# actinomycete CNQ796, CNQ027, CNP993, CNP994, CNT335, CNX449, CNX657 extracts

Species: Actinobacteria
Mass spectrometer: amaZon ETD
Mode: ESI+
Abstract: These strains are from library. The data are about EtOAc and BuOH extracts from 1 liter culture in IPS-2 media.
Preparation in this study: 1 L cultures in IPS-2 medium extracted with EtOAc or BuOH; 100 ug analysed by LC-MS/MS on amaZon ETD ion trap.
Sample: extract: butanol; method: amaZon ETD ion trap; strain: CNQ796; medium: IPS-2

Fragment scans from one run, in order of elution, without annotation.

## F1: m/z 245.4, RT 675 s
strong (>30%): 210.4 225.3 226.3 227.3 228.3 229.2
medium (5-30%): 134.5 156.4 173.3 181.3 200.3 202.1 203.3 204.1 205.1 208.3 217.3 223.8 226.6 235.0 237.6 239.1

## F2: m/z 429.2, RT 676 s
strong (>30%): 203.3 219.3 229.3 312.3 319.0 393.4 409.3 410.2 411.3 412.3 413.4 422.2
medium (5-30%): 231.2 247.3 281.2 298.2 358.9 360.1 384.4 395.3 412.6 419.6

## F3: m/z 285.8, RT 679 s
strong (>30%): 215.3 229.3 241.3 266.2 267.1 268.1
medium (5-30%): 161.4 184.0 187.2 201.3 223.3 233.6 239.2 239.6 248.4 249.2 251.2 265.3 266.5 267.4 269.4 270.4

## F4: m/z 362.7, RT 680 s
strong (>30%): 171.4 199.3 219.2 331.1 343.1 344.2 346.2 348.2 354.6
medium (5-30%): 247.1 264.1 278.0 285.9 315.2 315.9 317.3 322.0 338.6 345.2 346.6 347.2 352.7

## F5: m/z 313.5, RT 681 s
strong (>30%): 120.5 253.2 253.5 271.1 277.1 294.1 295.2 296.2 297.8
medium (5-30%): 166.3 169.4 208.2 216.3 252.3 267.2 268.1 269.3 279.1 291.2 291.9 297.2 303.6

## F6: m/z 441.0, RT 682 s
strong (>30%): 229.2 261.2 324.7 326.2 327.3 393.2 404.2 405.1 421.2 422.1 423.2 425.1 430.6
medium (5-30%): 307.2 345.3 357.4 361.1 382.5 397.1 418.0 422.4 423.6

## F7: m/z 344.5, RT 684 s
strong (>30%): 185.4 213.3
medium (5-30%): 186.4 199.3 213.5 214.2 227.3 298.2 300.1 307.1 325.2 326.3 327.2 328.2
weak (<5%): 185.8 215.3 233.3 283.2 299.1 309.1 317.2 320.9

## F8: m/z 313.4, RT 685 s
strong (>30%): 120.5 208.2 222.2 253.3 267.2 289.0 291.0 294.2 295.2 295.9 296.3 297.1 298.1 305.8
medium (5-30%): 166.4 169.4 253.5 274.9 284.1 291.9 300.1 302.5

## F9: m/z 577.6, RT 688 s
strong (>30%): 282.1 301.6 355.0 412.6 423.2 425.3 474.9 496.7 507.6 509.3 510.4 515.6 526.0 538.0 541.0 554.0 557.9 558.3 560.3 560.6 561.3 567.3

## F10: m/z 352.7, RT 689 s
strong (>30%): 329.4
medium (5-30%): 205.2 206.1 326.2 329.7 330.3 330.6 331.3 333.1 333.5 334.2
weak (<5%): 210.4 232.3 259.3 298.9 306.1 309.1 314.9 319.1 322.8 330.9 335.3

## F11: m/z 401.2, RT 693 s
strong (>30%): 185.4 225.3 247.2 255.3 270.3 284.2 286.1 302.1 314.2 319.2 354.2 355.2 357.3 362.1 372.9 382.2 382.6 383.2 384.3 389.0 390.6 393.8

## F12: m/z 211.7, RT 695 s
strong (>30%): 122.5 173.1 192.3 193.2 195.3
medium (5-30%): 140.4 154.4 166.3 167.3 168.1 170.2 175.5 177.4 178.1 182.2 183.3 187.3 193.6 194.3 194.6 195.5 197.3

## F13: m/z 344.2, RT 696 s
strong (>30%): 185.3 213.3 326.2
medium (5-30%): 185.7 186.4 189.3 213.5 214.3 227.3 229.3 230.1 307.0 308.1 324.1 325.1 327.3 335.9
weak (<5%): 239.2 301.0 304.7 327.6 328.2

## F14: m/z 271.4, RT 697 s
strong (>30%): 146.3 174.4 215.3 253.2 254.1 255.3 264.3
medium (5-30%): 116.5 116.8 122.0 132.5 185.3 195.3 199.2 211.1 227.4 246.9 247.8 250.0 251.3 252.3 256.1

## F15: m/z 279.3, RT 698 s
strong (>30%): 120.5 166.3 208.2 233.2 234.0 237.0 261.2 263.3
medium (5-30%): 118.5 121.5 132.4 143.2 182.3 211.2 220.3 232.4 238.1 251.3 252.0 260.4 262.3 269.6

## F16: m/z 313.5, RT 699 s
strong (>30%): 166.3 208.2 253.2 267.2 268.1 279.3 285.1 291.6 294.1 295.1 296.1 297.2
medium (5-30%): 168.3 217.2 225.3 242.1 255.3 290.1 292.6 303.0 305.6 313.1

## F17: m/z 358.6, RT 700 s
strong (>30%): 199.3 227.3
medium (5-30%): 174.2 199.6 200.4 227.6 228.3 276.2 283.1 295.2 298.2 299.1 300.1 311.2 316.3 339.2 340.2 341.2 341.6 342.1 348.3 351.2

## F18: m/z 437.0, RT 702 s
strong (>30%): 334.6 345.1 380.6 395.4 416.2 417.2 418.2 419.2 420.2 421.2 424.1 429.3 429.8
medium (5-30%): 264.1 281.2 357.4 362.9 377.1 391.1 394.0 407.1 409.1

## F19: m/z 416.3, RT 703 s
strong (>30%): 231.3 300.2 397.3 398.2 399.3
medium (5-30%): 253.1 263.2 284.2 293.1 295.1 302.2 303.3 357.0 369.2 379.0 381.3 389.2 391.8 396.5 400.2 405.0 408.6

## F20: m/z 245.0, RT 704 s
strong (>30%): 217.2 226.3 227.2 228.3
medium (5-30%): 120.5 171.2 172.3 173.3 182.0 198.2 199.3 200.4 202.2 203.2 204.0 208.1 210.5 226.5 229.1 234.6 235.1 236.8

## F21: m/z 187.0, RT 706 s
strong (>30%): 127.5 164.1 169.3
medium (5-30%): 111.5 115.4 121.0 125.9 127.8 128.5 136.3 140.2 143.4 146.2 157.2 159.4 162.4 168.5 169.5 170.3 171.0 176.0 179.4

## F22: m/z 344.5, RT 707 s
strong (>30%): 185.3 213.3
medium (5-30%): 186.4 189.3 199.4 214.3 215.4 227.4 299.5 326.2 327.3 328.1
weak (<5%): 157.4 211.9 245.2 301.9 310.0 313.2 320.1 321.5 323.0 325.3

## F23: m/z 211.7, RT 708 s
strong (>30%): 153.6 173.1 183.3 192.3 193.3 194.3 195.1
medium (5-30%): 123.5 155.2 162.4 167.2 171.1 175.2 176.3 177.2 178.1 180.1 184.5 195.4 199.1 202.2 207.8

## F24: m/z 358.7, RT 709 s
strong (>30%): 199.4 227.2
medium (5-30%): 186.5 227.5 228.3 244.1 261.1 276.7 296.1 306.3 311.1 313.1 314.2 319.1 334.8 339.1 340.2 341.1 342.3 349.6 350.2 353.0

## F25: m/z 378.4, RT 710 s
strong (>30%): 185.3 213.3 360.1
medium (5-30%): 186.4 214.2 215.2 218.0 234.2 245.0 261.3 274.3 303.1 315.2 334.2 345.2 347.1 351.1 359.1 361.1 368.7 369.6 371.0

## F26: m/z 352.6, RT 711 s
strong (>30%): 329.4
medium (5-30%): 205.2 306.2 329.6 330.3 334.2 335.1 335.7 341.5
weak (<5%): 188.2 204.3 262.0 264.1 265.3 267.2 275.0 278.2 308.2 312.0 321.2 331.0 333.3

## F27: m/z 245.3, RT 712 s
strong (>30%): 120.8 132.2 201.3 207.6 209.3 210.4 217.3 222.8 226.3 226.6 227.2 228.4 229.2 238.5
medium (5-30%): 136.0 188.2 215.8 217.7 221.0 227.5 230.1 235.8

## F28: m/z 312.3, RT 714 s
strong (>30%): 120.5 208.2 250.3 251.0 252.2 253.2 265.1 267.2 278.5 287.8 293.2 294.3 295.2 296.2 306.6
medium (5-30%): 135.6 166.4 207.2 209.3 215.2 283.2 297.1

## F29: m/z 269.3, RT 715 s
strong (>30%): 116.4 211.2 213.8 217.4 222.3 240.3 245.0 247.4 250.3 251.1 252.2 253.1 253.5 254.3
medium (5-30%): 154.4 193.8 209.2 214.5 224.2 226.3 233.3 257.3

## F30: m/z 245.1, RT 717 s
strong (>30%): 120.4 152.4 217.3 226.2 228.3
medium (5-30%): 141.4 155.4 158.4 160.4 182.4 188.1 199.2 205.0 210.2 218.3 221.8 224.0 227.2 229.8 230.6 234.8 236.6

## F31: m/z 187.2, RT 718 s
strong (>30%): 127.5 143.3 146.2 164.2 169.3 170.4
medium (5-30%): 112.5 115.5 127.6 128.1 129.3 130.3 131.5 144.3 159.3 164.4 169.6 170.2 171.1 172.3 177.0 187.1

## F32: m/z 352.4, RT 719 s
strong (>30%): 329.3
medium (5-30%): 205.3 306.2 307.1 315.0 329.5 330.4 334.2 335.1
weak (<5%): 184.3 186.4 188.2 220.3 231.3 294.3 305.6 322.2 331.6 333.1 334.4 335.3 342.8

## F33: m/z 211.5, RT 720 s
strong (>30%): 192.3 193.3 194.2 195.3
medium (5-30%): 135.6 150.3 152.3 154.2 155.4 164.0 165.1 167.3 168.4 169.2 171.2 173.2 175.4 177.4 183.3 187.1 191.3
weak (<5%): 190.4

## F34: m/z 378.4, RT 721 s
strong (>30%): 185.4 213.3
medium (5-30%): 199.2 214.1 215.2 217.3 219.3 247.3 261.3 331.1 339.0 345.2 351.2 355.1 356.0 357.9 359.2 359.4 360.1 361.2 362.2 367.5

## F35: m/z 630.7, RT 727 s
strong (>30%): 261.9 450.1 464.1 499.2 540.2 548.9 552.1 580.2 588.0 593.6 594.1 599.7 600.9 602.9 611.2 614.5 614.9 620.0
medium (5-30%): 370.3 405.2 461.9 588.8

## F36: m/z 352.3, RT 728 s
strong (>30%): 329.4
medium (5-30%): 188.2 205.2 317.9 329.7 330.4 334.2 335.1 343.0
weak (<5%): 145.5 188.5 203.3 217.3 266.1 281.2 289.0 305.3 309.4 314.9 321.2 333.2 336.1

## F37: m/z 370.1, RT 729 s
strong (>30%): 229.2 254.2 255.3 310.2 324.1 325.3 339.2 341.2 348.0 350.7 351.2 352.3 353.0 355.1 361.2 363.0
medium (5-30%): 221.2 227.3 256.1 308.3 354.4 359.7

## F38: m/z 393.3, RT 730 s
strong (>30%): 199.4 204.2 227.3 262.1 263.1 279.4 280.3 295.2 296.3 317.0 332.1 342.4 349.0 358.2 360.2 371.9 374.2 375.2 376.2 377.1 378.2 383.6

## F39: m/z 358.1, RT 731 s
strong (>30%): 199.3 227.3
medium (5-30%): 199.7 200.3 227.6 228.2 246.2 276.3 283.1 313.2 315.1 316.0 323.9 331.1 339.1 340.3 341.2 342.1 342.6 348.6 349.5 350.1

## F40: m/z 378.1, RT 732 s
strong (>30%): 185.4 213.3 245.2 261.3
medium (5-30%): 166.2 183.4 185.7 214.3 217.3 247.2 263.2 264.2 315.0 327.6 345.2 349.0 358.2 359.1 360.2 361.2 368.6 369.6

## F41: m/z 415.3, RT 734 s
strong (>30%): 227.3 261.2 284.2 285.2 286.2 300.3 356.1 371.1 377.1 378.1 395.4 396.3 397.3 398.2 399.3 405.8
medium (5-30%): 205.2 269.2 345.1 370.1 379.3 388.3

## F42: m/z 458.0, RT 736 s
strong (>30%): 328.2 359.2 411.4 412.2 413.4 438.2 439.2 440.1 441.2 442.2 443.1 450.6
medium (5-30%): 265.8 295.2 327.2 344.2 421.0 422.2 423.1 428.3 432.4 439.5

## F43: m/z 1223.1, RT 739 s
strong (>30%): 1040.1 1223.0
medium (5-30%): 878.1 1223.2
weak (<5%): 716.0 1040.3 1041.1

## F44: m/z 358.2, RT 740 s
strong (>30%): 199.4 227.3 339.1
medium (5-30%): 199.7 200.3 211.3 227.7 228.2 229.1 269.2 271.1 283.2 287.1 313.1 320.5 329.4 331.2 339.5 340.1 341.2 342.0 347.7

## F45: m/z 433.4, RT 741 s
strong (>30%): 279.3 302.1 319.2 321.1 390.1 397.9 408.2 414.4 415.2 415.4 416.2 417.1
medium (5-30%): 303.0 315.2 318.3 320.2 322.9 324.0 382.0 391.9 419.4 423.2

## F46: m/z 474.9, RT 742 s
strong (>30%): 263.2 360.2 361.2 457.3
medium (5-30%): 210.3 213.2 229.3 247.3 263.4 264.2 315.3 359.2 367.4 438.1 439.1 445.6 455.3 456.3 458.3 459.3 462.7 464.3

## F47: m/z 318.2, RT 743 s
strong (>30%): 188.2 205.2 274.1 287.2 294.9 299.3 300.2 301.2
medium (5-30%): 191.3 200.3 257.1 272.0 273.1 281.2 282.4 288.2 289.3 290.1 293.9 300.4 301.4 309.3

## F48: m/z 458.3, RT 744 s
strong (>30%): 229.3 245.3 283.2 315.2 326.2 328.2 342.3 359.1 363.1 411.2 412.4 413.3 414.4 415.3 421.4 423.8 439.1 440.3 441.1 441.4 442.2 447.5

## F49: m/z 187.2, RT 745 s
strong (>30%): 115.4 127.5 164.1 169.3 170.3
medium (5-30%): 125.2 127.8 128.5 129.3 131.5 132.9 135.0 136.2 143.3 144.3 146.2 151.4 154.9 159.1 167.6 169.6 182.1

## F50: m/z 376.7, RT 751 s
strong (>30%): 185.3 213.3 217.2 245.2 261.3 263.3 345.2 357.1 358.1 360.2
medium (5-30%): 157.6 221.3 233.3 247.3 331.2 335.1 339.1 346.3 354.2 359.1 361.1 366.6

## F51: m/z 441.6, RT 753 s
strong (>30%): 229.3 231.2 249.3 261.2 281.3 310.3 326.3 327.0 328.3 345.2 359.1 422.1 423.2 424.3 425.2 432.3 434.2
medium (5-30%): 341.1 365.1 395.2 397.2 398.0

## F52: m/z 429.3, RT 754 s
strong (>30%): 298.3 318.9 331.2 395.2 406.3 410.2 411.3 412.1 413.3 422.3
medium (5-30%): 203.3 209.1 296.2 297.1 313.3 356.6 359.2 384.1 393.5 398.4 409.3 422.6

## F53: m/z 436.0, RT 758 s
strong (>30%): 279.2 281.2 319.2 370.0 401.1 416.2 417.2 418.3 419.3 425.7 428.6
medium (5-30%): 291.3 315.2 318.1 320.2 374.1 390.3 391.3 399.0 400.0 420.3 426.8

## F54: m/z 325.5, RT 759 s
strong (>30%): 116.5 285.1 306.2 307.2 307.5 308.2 309.1
medium (5-30%): 207.4 213.4 249.3 254.1 276.6 278.3 281.3 283.3 284.1 289.0 289.4 290.3 309.5 310.1 311.9

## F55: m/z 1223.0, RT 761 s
strong (>30%): 1040.1 1222.9 1223.2
medium (5-30%): 878.1 1040.4
weak (<5%): 696.0 716.1 879.1 1041.1

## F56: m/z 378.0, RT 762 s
strong (>30%): 185.4 213.3 217.2 245.2 261.3 263.2 345.2 360.2 360.4 361.2
medium (5-30%): 213.6 214.3 219.4 246.3 247.2 295.9 315.2 341.1 358.2 359.1 368.5 370.8

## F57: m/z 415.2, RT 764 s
strong (>30%): 261.2 300.2 379.3 395.4 396.2 397.3 398.3
medium (5-30%): 147.3 213.3 253.1 257.3 263.1 283.2 311.1 368.1 369.3 377.9 381.2 397.6 399.3 406.2 406.7

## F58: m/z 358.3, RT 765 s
strong (>30%): 199.4 227.3
medium (5-30%): 200.2 207.3 227.6 228.3 242.3 283.3 300.1 311.2 318.1 320.7 321.1 323.3 328.9 337.6 339.1 340.2 341.2 341.5 342.2 348.4

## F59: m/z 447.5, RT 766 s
strong (>30%): 263.2 428.1 429.3 430.1 431.1
medium (5-30%): 177.3 313.1 332.3 333.2 360.1 367.1 402.1 403.2 409.9 411.4 413.2 428.5 429.6 430.4 432.1 435.0 436.6

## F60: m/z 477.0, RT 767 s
strong (>30%): 263.2 315.2 360.3
medium (5-30%): 213.2 263.4 264.2 265.2 310.3 316.3 344.2 360.5 361.3 362.2 363.2 443.2 457.3 458.4 458.7 459.4 460.0 460.3 461.1
